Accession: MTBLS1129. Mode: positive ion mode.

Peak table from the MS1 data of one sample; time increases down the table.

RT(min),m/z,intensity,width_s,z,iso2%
2.60,710.366,4.7e3,2,-,-
2.60,621.452,3.4e3,3,-,-
2.61,709.936,1.1e4,2,-,-
2.61,710.078,9.2e3,2,-,-
2.61,828.090,8.3e3,3,-,-
2.61,709.795,8.1e3,2,-,-
2.61,710.224,7.4e3,3,-,-
2.61,827.927,6.0e3,2,3,-
2.61,828.423,5.9e3,2,-,-
2.61,237.002,5.3e3,3,-,-
2.61,710.373,4.9e3,2,-,-
2.61,709.648,4.0e3,2,-,-
2.61,621.323,3.6e3,2,-,-
2.61,827.749,3.1e3,2,-,-
2.61,652.804,2.2e4,2,2,-
2.61,448.186,6.6e3,2,-,-
2.61,573.756,5.5e3,2,-,-
2.61,516.288,3.8e3,2,-,-
2.61,710.512,3.1e3,2,-,-
2.62,448.527,4.6e3,3,-,-
2.62,621.571,3.1e3,3,-,-
2.62,605.329,1.8e4,2,2,-
2.62,403.893,1.4e4,2,3,-
2.62,416.541,6.8e3,2,3,-
2.62,397.890,4.8e3,2,3,-
2.62,177.138,4.0e3,6,-,-
2.63,575.342,1.3e4,2,2,-
2.63,663.378,7.6e3,2,2,-
2.63,608.309,7.5e3,2,2,-
2.63,236.999,5.0e3,4,-,-
2.63,455.240,4.7e3,3,3,-
2.63,341.682,4.3e3,1,-,-
2.63,586.837,3.8e3,1,-,-
2.63,476.774,3.6e3,2,-,-
2.63,597.318,3.5e3,2,2,-
2.63,634.646,5.3e3,2,-,-
2.64,383.895,2.2e4,3,3,-
2.64,733.845,1.5e4,2,2,-
2.64,502.216,1.1e4,2,3,-
2.64,477.249,7.2e3,2,2,-
